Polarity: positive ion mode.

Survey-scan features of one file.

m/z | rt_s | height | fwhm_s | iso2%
532.478 | 1061 | 6.8e1 | 4 | -
1013.844 | 1061 | 5.0e1 | 5 | -
480.464 | 1061 | 3.9e1 | 4 | -
701.667 | 1062 | 8.8e1 | 6 | -
698.664 | 1062 | 8.1e1 | 10 | -
839.851 | 1062 | 3.7e1 | 6 | -
656.614 | 1062 | 8.8e1 | 5 | -
422.343 | 1062 | 3.0e1 | 4 | -
702.654 | 1063 | 8.1e1 | 4 | -
725.691 | 1063 | 4.9e1 | 3 | -
1315.314 | 1063 | 4.6e1 | 4 | -
129.988 | 1063 | 3.2e1 | 6 | -
755.673 | 1063 | 3.0e1 | 5 | -
656.602 | 1063 | 9.4e1 | 5 | -
560.519 | 1063 | 8.8e1 | 7 | -
512.508 | 1063 | 6.4e1 | 3 | -
1299.330 | 1063 | 6.2e1 | 3 | -
477.411 | 1063 | 2.0e1 | 5 | -
534.501 | 1064 | 9.7e1 | 4 | -
728.709 | 1064 | 8.1e1 | 5 | -
523.495 | 1064 | 6.2e1 | 7 | -
697.633 | 1064 | 6.1e1 | 7 | -
528.540 | 1064 | 5.4e1 | 6 | -
740.653 | 1064 | 3.7e1 | 4 | -
507.463 | 1064 | 3.7e1 | 6 | -
642.606 | 1064 | 9.2e1 | 5 | -
657.599 | 1064 | 8.4e1 | 7 | -
549.516 | 1064 | 8.4e1 | 5 | -
732.730 | 1064 | 7.8e1 | 5 | -
571.504 | 1064 | 5.2e1 | 4 | -
494.473 | 1064 | 5.0e1 | 6 | -
557.476 | 1064 | 3.6e1 | 4 | -
714.689 | 1065 | 8.6e1 | 4 | -
525.521 | 1065 | 7.3e1 | 10 | -
752.707 | 1065 | 4.1e1 | 5 | -
513.497 | 1065 | 3.2e1 | 5 | -
684.644 | 1065 | 8.1e1 | 6 | -
643.590 | 1066 | 9.3e1 | 3 | -
720.713 | 1066 | 9.1e1 | 6 | -
712.676 | 1066 | 7.9e1 | 9 | -
